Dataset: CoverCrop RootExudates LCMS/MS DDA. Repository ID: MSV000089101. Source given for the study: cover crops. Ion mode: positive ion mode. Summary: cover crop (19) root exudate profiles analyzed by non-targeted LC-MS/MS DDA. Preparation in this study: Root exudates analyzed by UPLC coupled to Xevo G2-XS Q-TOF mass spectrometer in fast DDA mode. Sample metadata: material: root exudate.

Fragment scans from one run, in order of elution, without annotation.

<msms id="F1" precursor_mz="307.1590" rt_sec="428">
<peak_mz>123.0792 93.0706 135.1226 249.1462 137.1484 109.1011 235.1275 107.0862 95.0859 289.1777 147.1231 219.1705 289.2254 210.1423 173.1331 179.1047 109.0658 201.0975 272.1982 163.1122 264.1842 161.1033 131.0848 136.1155 224.1473 221.0983 119.0894 117.0696</peak_mz>
<intensity>1.000 0.657 0.544 0.469 0.452 0.448 0.431 0.406 0.391 0.342 0.333 0.331 0.331 0.322 0.321 0.303 0.289 0.285 0.285 0.276 0.272 0.268 0.264 0.264 0.247 0.234 0.231 0.230</intensity>
</msms>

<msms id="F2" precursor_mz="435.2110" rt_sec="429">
<peak_mz>417.2592 417.2287 375.2220 377.1925 373.2598 355.2334 347.2486 347.2661 235.1279 237.1116 123.0781 93.0758 249.1519 377.2291 114.0621 333.2045 373.2820 418.2728 377.2479 261.1613 319.2439 399.2732 418.2219 418.3103 373.2268 251.1314 376.2238 417.3124</peak_mz>
<intensity>1.000 0.678 0.589 0.468 0.360 0.285 0.266 0.247 0.245 0.245 0.231 0.228 0.226 0.219 0.212 0.212 0.208 0.207 0.201 0.193 0.193 0.186 0.177 0.172 0.170 0.165 0.165 0.165</intensity>
</msms>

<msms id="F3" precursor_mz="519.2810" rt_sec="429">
<peak_mz>345.1964 402.4943 501.3771 502.3494 112.1160 475.2839 205.0914 179.1065 431.2325 501.2607 389.2578 502.2738 437.2628 93.0760 135.0809 289.1967 292.1537 170.1270 212.1584 357.1674 483.2697 96.0922 476.3086 345.1775 123.0843 221.2021 295.1211 447.2839</peak_mz>
<intensity>1.000 0.905 0.864 0.763 0.743 0.663 0.623 0.559 0.513 0.507 0.501 0.490 0.471 0.455 0.455 0.444 0.426 0.421 0.421 0.415 0.409 0.403 0.392 0.391 0.388 0.380 0.380 0.380</intensity>
</msms>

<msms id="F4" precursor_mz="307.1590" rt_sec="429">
<peak_mz>123.0785 249.1509 133.1073 119.0865 109.0992 226.1477 289.2238 190.1322 208.1170 186.0075 105.0697 289.1817 121.1029 121.0656 147.1238 148.1184 157.1078 145.1010 79.0495 120.0878 263.2235 121.0971 95.0908 139.1165 170.1575 111.0853 137.0625 161.0920</peak_mz>
<intensity>1.000 0.792 0.755 0.636 0.608 0.550 0.523 0.517 0.471 0.464 0.444 0.444 0.437 0.425 0.417 0.391 0.384 0.379 0.378 0.378 0.378 0.371 0.371 0.358 0.344 0.336 0.331 0.329</intensity>
</msms>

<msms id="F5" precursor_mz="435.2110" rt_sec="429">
<peak_mz>417.2636 347.2238 417.2293 377.2263 375.2285 377.1947 107.0873 307.1934 249.1127 338.1865 277.1438 121.1076 266.2168 373.2480 251.1287 307.1589 355.0959 399.2498 259.1635 313.2213 135.1208 125.1150 418.2723 280.1999 315.2108 376.1795 159.1246 327.0556</peak_mz>
<intensity>1.000 0.608 0.502 0.500 0.378 0.361 0.309 0.292 0.272 0.267 0.260 0.243 0.235 0.228 0.226 0.216 0.216 0.211 0.206 0.193 0.191 0.189 0.186 0.179 0.179 0.176 0.174 0.174</intensity>
</msms>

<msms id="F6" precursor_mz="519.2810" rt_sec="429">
<peak_mz>123.0821 112.1131 339.1876 501.3814 264.1074 279.2059 287.1472 309.1542 337.8667 333.1750 459.2121 461.2567 393.2219 465.7463 345.1946 463.7658 361.1718 459.2383 304.1848 389.2387 415.2871 260.1270 510.3038 122.0993 249.0806 352.2082 404.2494 408.2765</peak_mz>
<intensity>1.000 0.804 0.525 0.501 0.476 0.465 0.415 0.405 0.399 0.394 0.394 0.394 0.388 0.372 0.361 0.356 0.350 0.350 0.339 0.339 0.339 0.337 0.334 0.328 0.328 0.323 0.317 0.312</intensity>
</msms>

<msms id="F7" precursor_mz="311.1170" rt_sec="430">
<peak_mz>229.1700 147.0928 95.0872 109.1021 230.1965 213.1332 189.0294 253.1975 83.0848 188.0808 173.1082 147.1078 105.0703 100.1131 121.0534 55.0523 179.0871 194.1208 195.1190 163.1574 137.0602 189.1675 81.0749 236.1173 135.1182 119.0845 137.1004 96.0556</peak_mz>
<intensity>1.000 0.283 0.159 0.135 0.126 0.125 0.120 0.119 0.111 0.108 0.108 0.107 0.102 0.096 0.096 0.089 0.087 0.086 0.086 0.077 0.071 0.071 0.068 0.068 0.065 0.063 0.063 0.062</intensity>
</msms>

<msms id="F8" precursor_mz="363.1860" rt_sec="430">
<peak_mz>363.1825 305.1743 123.0806 303.1657 345.2020 346.2208 163.1022 345.2157 275.2011 275.1665 149.0987 135.0882 221.1170 123.0884 317.2086 256.1117 257.2186 291.2087 109.1025 187.1216 107.0887 216.1266 345.1826 259.1722 214.0876 261.1805 209.1193 99.0815</peak_mz>
<intensity>1.000 0.518 0.395 0.393 0.269 0.269 0.262 0.259 0.258 0.257 0.216 0.201 0.199 0.192 0.187 0.186 0.186 0.186 0.180 0.178 0.174 0.161 0.160 0.159 0.150 0.142 0.141 0.137</intensity>
</msms>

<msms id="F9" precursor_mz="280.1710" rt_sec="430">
<peak_mz>235.1708 263.1648 202.0511 137.0992 250.1546 100.0777 209.1277 220.1483 205.1262 129.0706 236.1474 186.1356 208.1134 251.1720 123.0805 265.1854 152.1090 201.0507 222.1360 264.1849 109.1099 224.1485 196.1121 126.0299 119.0861 110.0978 223.1255 237.1505</peak_mz>
<intensity>1.000 0.860 0.097 0.059 0.049 0.038 0.037 0.036 0.033 0.033 0.033 0.031 0.029 0.028 0.026 0.025 0.024 0.024 0.023 0.023 0.020 0.020 0.020 0.019 0.018 0.018 0.018 0.017</intensity>
</msms>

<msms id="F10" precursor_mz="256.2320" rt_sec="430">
<peak_mz>185.1240 199.1401 136.0760 171.1086 213.1547 145.1061 88.0727 213.1649 88.0796 95.0927 143.0903 174.1272 158.1039 184.1102 212.1583 198.1202 197.1393 226.1524 105.0683 167.0853 68.0522 134.0326 209.1039 142.0784 108.0861 172.0728 187.1460 136.0707</peak_mz>
<intensity>1.000 0.687 0.354 0.343 0.294 0.276 0.215 0.213 0.209 0.202 0.192 0.187 0.181 0.175 0.175 0.150 0.141 0.141 0.138 0.138 0.135 0.135 0.135 0.132 0.129 0.129 0.129 0.129</intensity>
</msms>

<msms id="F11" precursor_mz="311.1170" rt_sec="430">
<peak_mz>229.1693 123.0818 83.0525 105.0718 147.0933 230.1161 147.0842 105.0293 153.0929 211.1082 230.1689 91.0563 107.0938 124.1197 135.1198 199.1572 107.0882 111.0844 137.0943 193.0972 230.1777 253.2041 289.1370 148.0996 149.1384 294.1866 200.0538 183.1114</peak_mz>
<intensity>1.000 0.128 0.113 0.107 0.096 0.094 0.093 0.090 0.085 0.080 0.077 0.074 0.071 0.071 0.069 0.069 0.065 0.064 0.064 0.064 0.064 0.059 0.059 0.059 0.058 0.058 0.056 0.055</intensity>
</msms>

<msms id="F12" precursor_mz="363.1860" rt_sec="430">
<peak_mz>305.1687 363.1831 345.2030 291.2474 275.2048 123.0804 282.1558 319.2316 107.0866 303.1628 208.1797 306.1785 159.0789 225.1235 305.1835 164.0781 303.1498 138.1057 191.0889 235.1370 282.1370 107.0535 305.2075 192.1428 176.1491 250.1577 275.1637 119.0901</peak_mz>
<intensity>1.000 0.766 0.443 0.309 0.300 0.296 0.289 0.266 0.244 0.231 0.219 0.201 0.199 0.199 0.196 0.192 0.191 0.185 0.182 0.182 0.169 0.166 0.162 0.157 0.155 0.152 0.150 0.150</intensity>
</msms>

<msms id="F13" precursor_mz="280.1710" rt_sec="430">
<peak_mz>235.1699 263.1656 220.1493 202.0489 137.1001 202.0571 201.0547 265.1814 100.0833 264.1834 248.1432 201.0446 194.1041 236.1502 141.0769 252.1778 107.0835 224.1460 251.1646 222.1343 109.1055 195.1116 137.0862 172.0437 210.1271 238.1555 264.0970 81.0770</peak_mz>
<intensity>1.000 0.782 0.093 0.066 0.058 0.031 0.027 0.027 0.026 0.021 0.020 0.019 0.017 0.017 0.017 0.016 0.016 0.015 0.014 0.014 0.013 0.013 0.013 0.013 0.013 0.012 0.012 0.012</intensity>
</msms>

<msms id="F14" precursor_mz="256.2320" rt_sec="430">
<peak_mz>185.1206 213.1510 198.1320 173.1253 199.1333 210.1231 226.1713 170.1035 156.0925 184.1213 159.0815 199.1471 173.0932 206.1181 158.1004 186.0903 212.1441 131.0904 185.1112 88.0721 155.0880 170.0615 214.1525 200.1198 115.0541 136.0685 134.0965 171.1145</peak_mz>
<intensity>1.000 0.816 0.787 0.782 0.646 0.588 0.530 0.462 0.383 0.367 0.362 0.362 0.326 0.320 0.305 0.294 0.294 0.262 0.262 0.257 0.242 0.226 0.215 0.210 0.199 0.199 0.179 0.176</intensity>
</msms>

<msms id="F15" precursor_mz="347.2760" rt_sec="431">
<peak_mz>165.1390 247.2174 265.2273 248.2215 166.1428 183.1501 266.2282 163.1233 266.2408 81.0442 81.0494</peak_mz>
<intensity>1.000 0.699 0.682 0.087 0.072 0.067 0.062 0.061 0.033 0.020 0.013</intensity>
</msms>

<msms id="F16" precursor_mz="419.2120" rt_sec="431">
<peak_mz>419.2070 261.1502 361.2007 401.3157 357.2446 123.0794 401.2029 317.2116 179.1041 337.1900 275.1691 110.1139 401.2357 402.3094 121.1055 109.1070 99.0892 281.1353 133.1022 402.2447 331.2259 219.0965 275.1585 321.2583 379.2184 241.1403 317.1776 109.0636</peak_mz>
<intensity>1.000 0.268 0.266 0.225 0.178 0.176 0.154 0.123 0.114 0.114 0.111 0.111 0.110 0.110 0.108 0.107 0.106 0.106 0.100 0.098 0.095 0.091 0.091 0.091 0.091 0.089 0.088 0.087</intensity>
</msms>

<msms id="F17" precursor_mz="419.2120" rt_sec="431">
<peak_mz>261.1512 331.2313 361.1996 401.3202 223.0945 362.1984 295.2205 275.1593 317.2084 359.1862 318.2176 203.1062 361.2240 185.1391 401.2270 317.2180 357.2407 121.1079 355.3031 109.0645 339.2045 348.2147 332.2263 379.1000 235.1035 233.1177 401.2433 295.2354</peak_mz>
<intensity>1.000 0.728 0.670 0.473 0.331 0.328 0.328 0.310 0.307 0.294 0.291 0.285 0.284 0.282 0.272 0.265 0.256 0.251 0.241 0.235 0.235 0.229 0.223 0.210 0.207 0.201 0.201 0.198</intensity>
</msms>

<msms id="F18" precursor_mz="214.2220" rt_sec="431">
<peak_mz>145.0948 143.0867 170.1003 129.0691 134.0047 185.0999 145.1017 200.1161 173.1304 117.0739 168.0992 169.1095 57.0720 146.1180 128.0615 141.0714 199.1179 158.1099 185.0904 119.0882 169.0753 159.1266 112.9983 128.0856 142.0661 182.1088 167.0817 172.1242</peak_mz>
<intensity>1.000 0.868 0.736 0.725 0.576 0.528 0.485 0.465 0.453 0.423 0.423 0.410 0.361 0.361 0.340 0.326 0.319 0.312 0.305 0.299 0.299 0.292 0.264 0.257 0.257 0.257 0.243 0.243</intensity>
</msms>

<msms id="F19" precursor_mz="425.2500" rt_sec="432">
<peak_mz>148.1131 134.0957 112.1137 193.0867 314.1770 135.0983 134.1072 121.1028 149.1156 175.0774 133.0839 126.1318 407.2832 147.0882 147.0766 343.2147 149.1009 408.2652 181.0862 113.1145 298.2200 107.0856 139.0732 135.1080 314.1653 188.1082 408.1808 224.0618</peak_mz>
<intensity>1.000 0.772 0.490 0.167 0.165 0.112 0.107 0.090 0.090 0.074 0.067 0.060 0.058 0.056 0.054 0.054 0.052 0.049 0.046 0.046 0.045 0.044 0.044 0.042 0.042 0.041 0.041 0.038</intensity>
</msms>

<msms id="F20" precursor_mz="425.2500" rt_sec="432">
<peak_mz>148.1130 134.0972 112.1124 314.1851 239.1865 175.0727 95.0886 147.0813 193.1315 311.1602 159.1210 135.1023 107.0891 269.1635 343.2086 93.0695 380.2290 109.0743 295.1633 407.2873 182.1204 213.1097 182.1007 296.1141 296.1770 149.1163 326.1825 261.1613</peak_mz>
<intensity>1.000 0.696 0.436 0.307 0.171 0.127 0.110 0.109 0.109 0.104 0.099 0.098 0.096 0.096 0.091 0.084 0.080 0.078 0.077 0.077 0.076 0.076 0.075 0.074 0.074 0.067 0.064 0.060</intensity>
</msms>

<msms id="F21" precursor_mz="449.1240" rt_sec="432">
<peak_mz>337.0238 393.0863 338.0275 394.0873 260.9950 163.0172 431.2438 361.2325 147.1196 391.2111 387.2455 394.1124</peak_mz>
<intensity>1.000 0.625 0.077 0.063 0.052 0.040 0.035 0.020 0.017 0.017 0.015 0.013</intensity>
</msms>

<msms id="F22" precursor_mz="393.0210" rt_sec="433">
<peak_mz>337.0253 163.0152 335.1861 141.0708 375.2141 305.2093 221.1148 83.0490 175.0131 121.1018 227.0464 123.0813 335.2104 312.2629 151.0180 294.2367 338.0290 333.2250 336.1905 294.2527 191.1093 295.2316 376.2574 91.0523 249.1481 349.2396 219.1400 306.2272</peak_mz>
<intensity>1.000 0.189 0.169 0.110 0.099 0.085 0.082 0.081 0.080 0.080 0.078 0.073 0.070 0.068 0.067 0.066 0.064 0.062 0.060 0.059 0.058 0.058 0.055 0.051 0.049 0.049 0.046 0.045</intensity>
</msms>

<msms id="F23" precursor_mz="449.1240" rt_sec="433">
<peak_mz>337.0246 393.0872 394.0882 338.0285 431.2427 260.9915 163.0188 361.2408 389.2228 391.2111 112.1115 389.2012 389.2416 147.1173 175.0150 193.0864 347.2170 367.2358 239.0510 387.2636 404.2528 235.1297 177.1352 221.1146 385.2134 141.0712 151.1198 83.0476</peak_mz>
<intensity>1.000 0.606 0.073 0.061 0.043 0.036 0.034 0.027 0.023 0.021 0.018 0.017 0.017 0.015 0.014 0.013 0.013 0.013 0.013 0.013 0.012 0.012 0.012 0.012 0.011 0.011 0.010 0.010</intensity>
</msms>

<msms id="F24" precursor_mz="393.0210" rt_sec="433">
<peak_mz>337.0233 305.2123 163.0158 312.2616 375.2092 375.2480 83.0513 335.1797 294.2424 375.2248 175.0214 333.2022 163.1111 338.0349 335.2221 133.1022 357.2099 331.2217 376.2590 147.1170 189.1578 191.1090 145.1070 306.2176 376.3183 299.1715 334.1998 221.1166</peak_mz>
<intensity>1.000 0.252 0.221 0.187 0.178 0.177 0.174 0.143 0.140 0.124 0.122 0.121 0.116 0.106 0.100 0.092 0.089 0.085 0.080 0.079 0.077 0.077 0.077 0.076 0.074 0.073 0.071 0.070</intensity>
</msms>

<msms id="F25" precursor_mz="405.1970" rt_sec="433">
<peak_mz>347.1862 387.2169 112.1107 261.1445 112.1178 317.2110 119.0868 123.0810 261.1587 387.1972 260.1752 259.1642 299.1955 275.1622 318.2212 277.1425 109.1015 348.2028 207.1096 359.2234 171.1176 345.2121 109.0666 234.1612 388.2382 135.1172 346.2555 209.0816</peak_mz>
<intensity>1.000 0.699 0.541 0.446 0.352 0.340 0.285 0.240 0.239 0.189 0.180 0.177 0.174 0.172 0.164 0.160 0.153 0.145 0.138 0.138 0.136 0.136 0.135 0.133 0.133 0.128 0.128 0.126</intensity>
</msms>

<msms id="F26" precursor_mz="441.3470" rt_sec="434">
<peak_mz>423.3637 149.1340 95.0861 229.1969 109.1016 203.1802 121.1030 161.1337 135.1177 189.1656 123.1186 175.1491 133.1020 119.0854 177.1627 424.3657 163.1471 147.1172 107.0858 187.1485 159.1178 219.1759 201.1646 255.2132 173.1331 145.1009 111.0830 217.1966</peak_mz>
<intensity>1.000 0.720 0.654 0.601 0.582 0.527 0.506 0.500 0.500 0.483 0.470 0.424 0.395 0.392 0.380 0.346 0.334 0.288 0.282 0.268 0.259 0.234 0.219 0.218 0.214 0.204 0.194 0.191</intensity>
</msms>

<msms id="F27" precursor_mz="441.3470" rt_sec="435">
<peak_mz>423.3653 95.0864 121.1026 161.1332 149.1341 109.1027 175.1492 203.1814 135.1176 229.1976 133.1024 107.0862 123.1173 215.1804 177.1656 163.1452 147.1184 201.1669 424.3674 217.1973 173.1336 139.1120 189.1658 159.1189 287.2394 187.1499 257.2289 119.0892</peak_mz>
<intensity>1.000 0.619 0.598 0.592 0.574 0.557 0.509 0.501 0.491 0.422 0.413 0.406 0.382 0.366 0.346 0.338 0.333 0.306 0.298 0.296 0.281 0.279 0.274 0.274 0.263 0.261 0.245 0.240</intensity>
</msms>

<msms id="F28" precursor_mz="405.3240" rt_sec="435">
<peak_mz>347.1853 112.1131 261.1492 387.2157 201.1637 133.1022 121.1034 109.1022 159.1207 317.2143 215.1795 173.1348 145.1043 95.0861 213.1643 187.1478 209.0808 105.0703 131.0888 348.1896 227.1825 107.0887 229.2023 229.1923 189.1657 241.2014 281.2242 269.2343</peak_mz>
<intensity>1.000 0.892 0.631 0.542 0.523 0.445 0.408 0.402 0.391 0.342 0.325 0.300 0.294 0.290 0.254 0.252 0.225 0.221 0.217 0.212 0.207 0.174 0.173 0.172 0.162 0.156 0.156 0.154</intensity>
</msms>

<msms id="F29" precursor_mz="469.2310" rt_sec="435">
<peak_mz>237.1120 209.1184 159.0767 238.1163 181.0484 210.1216 293.1765 153.0567 191.1111 219.1040 469.2247 265.1828 181.0595 141.0647 265.1946</peak_mz>
<intensity>1.000 0.429 0.254 0.091 0.050 0.042 0.038 0.032 0.025 0.024 0.021 0.016 0.014 0.013 0.010</intensity>
</msms>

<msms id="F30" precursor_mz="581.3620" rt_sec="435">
<peak_mz>201.1640 241.1987 109.1006 299.1309 105.0762 563.3687 405.3449 147.1189 203.1836 189.1651 149.1398 133.1036 229.1970 121.1052 173.1318 405.3591 564.3771 555.7079 309.2636 563.3376 257.2280 215.1867 135.1197 213.1685 377.2019 187.1435 335.2839 95.0844</peak_mz>
<intensity>1.000 0.990 0.905 0.807 0.779 0.778 0.757 0.723 0.708 0.672 0.658 0.631 0.621 0.611 0.609 0.547 0.511 0.483 0.447 0.440 0.439 0.427 0.419 0.411 0.411 0.408 0.404 0.403</intensity>
</msms>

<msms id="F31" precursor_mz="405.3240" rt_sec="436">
<peak_mz>347.1837 261.1492 112.1131 201.1652 215.1819 135.1210 209.0778 189.1649 107.0872 187.1486 112.1217 241.1956 121.1027 259.1743 119.0872 229.1924 317.2155 109.1027 348.1891 161.1342 203.1051 267.1234 255.2102 95.0872 349.2893 133.1055 149.1333 123.0795</peak_mz>
<intensity>1.000 0.585 0.455 0.344 0.308 0.297 0.270 0.266 0.236 0.236 0.234 0.227 0.217 0.217 0.213 0.202 0.199 0.194 0.191 0.188 0.178 0.172 0.152 0.147 0.147 0.138 0.129 0.129</intensity>
</msms>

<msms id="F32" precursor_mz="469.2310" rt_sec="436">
<peak_mz>237.1121 209.1174 159.0777 238.1178 181.0478 191.1062 293.1746 219.0996 123.0824 469.2354 265.1850 141.0652 135.0898 451.2565 210.1228 139.0719 285.1201 406.2699 395.1779 192.1198 160.0900 211.1393 370.2413 119.0813 163.1103 181.0592 452.2840 127.0760</peak_mz>
<intensity>1.000 0.397 0.330 0.138 0.082 0.050 0.043 0.040 0.035 0.033 0.031 0.031 0.026 0.025 0.025 0.021 0.019 0.019 0.019 0.018 0.016 0.016 0.016 0.016 0.015 0.015 0.014 0.014</intensity>
</msms>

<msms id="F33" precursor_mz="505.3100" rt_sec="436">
<peak_mz>488.2966 361.2537 221.1181</peak_mz>
<intensity>1.000 0.832 0.743</intensity>
</msms>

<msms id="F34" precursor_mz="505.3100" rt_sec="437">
<peak_mz>356.2693</peak_mz>
<intensity>1.000</intensity>
</msms>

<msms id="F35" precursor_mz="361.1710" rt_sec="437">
<peak_mz>273.1856 303.1642 343.1849 299.2006 107.0857 205.0910 274.1869 303.1498 261.1440 343.2004 188.1078 344.2587 343.2164 137.0953 205.0791 321.1786 315.2014 121.0993 159.0498 326.2155 299.1864 109.1048 223.1011 147.0879 280.1438 159.1165 279.1308 159.0880</peak_mz>
<intensity>1.000 0.647 0.591 0.490 0.286 0.239 0.237 0.232 0.222 0.209 0.197 0.182 0.175 0.168 0.165 0.157 0.155 0.153 0.135 0.135 0.133 0.133 0.131 0.129 0.129 0.124 0.124 0.118</intensity>
</msms>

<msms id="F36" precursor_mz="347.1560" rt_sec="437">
<peak_mz>259.1677 123.0812 329.1773 135.0846 177.0909 109.1011 161.1003 260.1760 301.1779 93.0747 221.1131 193.0845 265.2275 320.2374 301.1500 119.0863 137.0670 219.1048 304.2401 203.1095 121.1000 287.2184 175.1210 177.1349 135.0746 307.1948 203.0980 266.1592</peak_mz>
<intensity>1.000 0.907 0.425 0.391 0.333 0.302 0.264 0.228 0.227 0.220 0.210 0.208 0.197 0.196 0.194 0.191 0.177 0.177 0.177 0.173 0.168 0.165 0.163 0.163 0.161 0.161 0.158 0.153</intensity>
</msms>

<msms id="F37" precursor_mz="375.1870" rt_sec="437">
<peak_mz>317.1733 375.1899 357.2030 233.1630 247.1341 318.1793 331.2210 173.1026 261.1422 335.2018 186.1002 163.1192 334.2170 335.1880 313.2103 289.1522 293.1566 212.1513 135.0804 287.2117 289.1789 251.1649 287.1980 237.1107 153.0858 199.1478 95.0843 149.0282</peak_mz>
<intensity>1.000 0.583 0.264 0.197 0.187 0.154 0.152 0.147 0.147 0.146 0.145 0.136 0.131 0.130 0.129 0.125 0.125 0.124 0.117 0.117 0.115 0.113 0.111 0.109 0.108 0.104 0.102 0.100</intensity>
</msms>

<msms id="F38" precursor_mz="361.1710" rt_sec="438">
<peak_mz>273.1876 299.2032 303.1635 343.1853 361.1688 135.0820 315.1941 344.1926 273.1763 111.0451 302.1912 205.0822 317.2056 303.1460 304.1586 344.2259 150.0973 223.0943 134.1009 123.0860 121.1018 204.1114 205.0917 123.1245 147.1204 343.2363 279.1406 343.2182</peak_mz>
<intensity>1.000 0.839 0.785 0.743 0.699 0.321 0.315 0.310 0.292 0.216 0.211 0.209 0.203 0.193 0.185 0.185 0.180 0.175 0.171 0.171 0.167 0.162 0.160 0.159 0.154 0.154 0.151 0.149</intensity>
</msms>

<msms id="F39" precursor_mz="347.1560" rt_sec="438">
<peak_mz>259.1663 123.0845 189.1679 147.1239 107.0883 178.1425 287.1610 221.1098 307.1993 265.1837 247.1953 301.2110 205.1287 161.1414 203.1127 302.2141 329.1779 330.1787 161.1011 288.1704 121.0998 301.1747 330.2888 247.2173 178.1273 221.1192 91.0588 137.1025</peak_mz>
<intensity>1.000 0.989 0.675 0.647 0.633 0.597 0.543 0.535 0.500 0.491 0.476 0.472 0.470 0.468 0.464 0.460 0.422 0.405 0.404 0.404 0.398 0.392 0.392 0.380 0.350 0.345 0.343 0.343</intensity>
</msms>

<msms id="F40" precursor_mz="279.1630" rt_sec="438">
<peak_mz>201.0466 152.1434 135.1178 173.0530 236.1474 96.0808 202.0511 77.0440 93.0712 107.0851 95.0873 124.0919 109.1019 251.1614 98.0945 264.1797 121.0678 183.0419 135.0814 180.1549 173.0453 238.1278 123.0816 81.0693 180.1412 83.0866 222.1263 171.0357</peak_mz>
<intensity>1.000 0.128 0.110 0.071 0.062 0.053 0.052 0.047 0.047 0.045 0.036 0.034 0.034 0.032 0.032 0.030 0.028 0.027 0.027 0.027 0.024 0.024 0.023 0.023 0.023 0.022 0.022 0.021</intensity>
</msms>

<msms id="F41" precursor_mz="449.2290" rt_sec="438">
<peak_mz>389.2332 279.1638 361.2324 431.2407 387.2637 277.1458 432.3160 221.1120 392.2464 391.2082 231.1459 237.1149 390.1985 431.2978 387.2445 253.1086 291.2226 334.2128 405.2535 305.1732 433.2930 432.2483 198.1026 409.2332 333.2057 349.1688 432.2713 431.3541</peak_mz>
<intensity>1.000 0.893 0.850 0.778 0.680 0.608 0.590 0.576 0.571 0.562 0.447 0.447 0.438 0.438 0.420 0.410 0.401 0.401 0.390 0.373 0.370 0.359 0.355 0.350 0.341 0.341 0.318 0.308</intensity>
</msms>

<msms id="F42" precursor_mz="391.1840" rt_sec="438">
<peak_mz>309.2567 333.2089 331.1913 333.1689 107.0871 123.0814 333.1810 119.0951 261.1310 347.2235 277.1763 310.1915 123.1154 190.1592 223.1359 253.1419 373.2473 163.1158 332.2154 303.2312 235.0680 373.2140 310.2525 109.0843 329.2133 112.1131 373.1965 308.2123</peak_mz>
<intensity>1.000 0.755 0.507 0.426 0.317 0.308 0.301 0.262 0.261 0.249 0.246 0.242 0.236 0.234 0.220 0.190 0.188 0.182 0.180 0.180 0.178 0.175 0.167 0.163 0.161 0.159 0.154 0.154</intensity>
</msms>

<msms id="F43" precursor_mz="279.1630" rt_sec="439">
<peak_mz>201.0476 202.0549 152.1424 173.0583 110.0668 171.0429 107.0854 83.0894 93.0696 137.1012 95.0870 119.0885 251.2261 261.2029 81.0696 91.0551 222.1253 251.1715 105.0720 109.1045 209.1255 151.1154 265.1853 121.1021 174.1328 210.1309 250.1667 124.0769</peak_mz>
<intensity>1.000 0.122 0.091 0.055 0.049 0.049 0.049 0.049 0.047 0.045 0.039 0.037 0.032 0.032 0.028 0.028 0.028 0.025 0.024 0.023 0.023 0.021 0.021 0.021 0.021 0.021 0.021 0.020</intensity>
</msms>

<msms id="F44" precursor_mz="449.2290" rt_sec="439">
<peak_mz>387.2600 431.2519 390.2372 388.2588 409.2481 389.2032 431.2784 308.2096 386.2726 391.2487 307.1535 345.2472 208.1114 263.1635 391.2054 431.2357 181.0881 431.2971 204.1802 223.1021 391.2230 207.0998 389.2300 193.1279 277.1426 309.1683 193.0808 432.3182</peak_mz>
<intensity>1.000 0.963 0.912 0.811 0.789 0.677 0.654 0.642 0.620 0.524 0.523 0.523 0.500 0.468 0.464 0.452 0.451 0.441 0.435 0.435 0.428 0.428 0.424 0.419 0.408 0.381 0.378 0.365</intensity>
</msms>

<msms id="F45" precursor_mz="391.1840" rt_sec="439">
<peak_mz>333.2004 309.2541 373.1901 331.1930 373.2448 333.2184 373.2091 121.1011 333.1686 329.2073 253.1395 235.1486 303.2007 139.1214 190.1639 374.2390 293.1393 91.0558 285.2097 107.0849 203.1110 134.1022 262.1448 275.1254 289.2125 349.1989 327.2428 303.2360</peak_mz>
<intensity>1.000 0.889 0.868 0.859 0.842 0.726 0.696 0.648 0.613 0.534 0.501 0.479 0.475 0.419 0.406 0.379 0.340 0.335 0.324 0.316 0.316 0.300 0.300 0.300 0.296 0.296 0.292 0.288</intensity>
</msms>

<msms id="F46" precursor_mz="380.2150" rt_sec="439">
<peak_mz>236.1653 178.1244 218.1546 304.1916 344.2279 127.0826 127.0734 362.2328 154.0863 112.1109 251.1319 218.1687 362.2517 262.1419 293.2104 380.2126 123.0784 96.0444 260.1630 166.1240 237.1642 136.0732 292.1965 363.2125 222.1216 112.1168 113.0600 219.1577</peak_mz>
<intensity>1.000 0.914 0.694 0.483 0.400 0.355 0.311 0.308 0.220 0.184 0.181 0.168 0.165 0.141 0.135 0.131 0.124 0.118 0.114 0.112 0.111 0.095 0.087 0.086 0.084 0.083 0.082 0.080</intensity>
</msms>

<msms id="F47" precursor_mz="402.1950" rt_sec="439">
<peak_mz>121.0298 276.1613 259.0946 123.0472 122.0335 259.1079 121.0700 320.2438 385.2152 384.2163 213.0935 231.1002 213.0835 345.2012 215.1061 241.0967 180.1109 238.1595 81.0408 315.1968 258.1491 321.2530 361.2162 361.2000 260.1022 345.1711 385.3216 320.2327</peak_mz>
<intensity>1.000 0.212 0.180 0.100 0.088 0.084 0.080 0.075 0.068 0.052 0.047 0.045 0.041 0.040 0.037 0.037 0.036 0.036 0.035 0.035 0.034 0.033 0.033 0.032 0.031 0.029 0.028 0.027</intensity>
</msms>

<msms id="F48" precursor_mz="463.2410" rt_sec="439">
<peak_mz>375.2505 445.2554 445.2210 446.2456 403.2060 401.2610 309.1689 405.2326 404.1856 123.1249 245.1710 402.2853 121.1050 299.1318 389.2377 424.1768 220.1053 285.2100 392.2365 190.1623 235.1336 289.1259 237.1152 293.1369 111.0867 446.3060 179.0758 149.0990</peak_mz>
<intensity>1.000 0.997 0.889 0.771 0.740 0.691 0.658 0.639 0.562 0.504 0.500 0.500 0.461 0.461 0.452 0.428 0.418 0.418 0.413 0.408 0.384 0.384 0.380 0.375 0.370 0.363 0.360 0.332</intensity>
</msms>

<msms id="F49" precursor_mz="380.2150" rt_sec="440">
<peak_mz>236.1664 178.1230 218.1567 127.0752 362.2356 112.1130 127.0832 262.1458 344.2185 206.1207 344.2368 304.1859 154.0819 263.1569 363.2440 260.1610 274.2262 123.1165 305.1947 219.1673 178.0859 134.1043 232.1706 304.2019 251.1280 182.1076 119.0813 222.1088</peak_mz>
<intensity>1.000 0.917 0.635 0.465 0.310 0.286 0.282 0.260 0.250 0.162 0.149 0.143 0.137 0.110 0.108 0.095 0.084 0.075 0.075 0.073 0.072 0.069 0.069 0.068 0.066 0.065 0.064 0.063</intensity>
</msms>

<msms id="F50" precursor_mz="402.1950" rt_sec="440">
<peak_mz>121.0297 259.0970 276.1651 123.0474 320.2454 276.1533 384.2125 241.0898 260.1010 250.1469 220.1567 135.0825 237.1649 319.2437 320.2264 385.2856 315.1985 122.0313 213.0965 345.1665 122.0372 217.0860 241.1614 361.1568 121.0714 213.0880 138.1277 122.1092</peak_mz>
<intensity>1.000 0.344 0.134 0.126 0.079 0.076 0.071 0.068 0.058 0.055 0.052 0.048 0.043 0.042 0.037 0.036 0.034 0.033 0.033 0.032 0.032 0.032 0.031 0.027 0.027 0.026 0.025 0.024</intensity>
</msms>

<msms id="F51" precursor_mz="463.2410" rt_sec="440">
<peak_mz>375.2483 424.1745 401.2742 445.2771 405.2261 445.2567 445.3079 137.1007 403.2016 237.1150 405.2532 237.1336 280.1872 277.1450 319.1869 403.2487 404.2314 331.1958 381.2309 219.1030 219.0513 361.2341 343.2005 109.1089 365.2056 335.1967 112.1089 251.0879</peak_mz>
<intensity>1.000 0.891 0.844 0.669 0.659 0.647 0.629 0.486 0.432 0.422 0.409 0.405 0.396 0.383 0.379 0.362 0.357 0.353 0.349 0.331 0.323 0.323 0.319 0.310 0.310 0.308 0.301 0.301</intensity>
</msms>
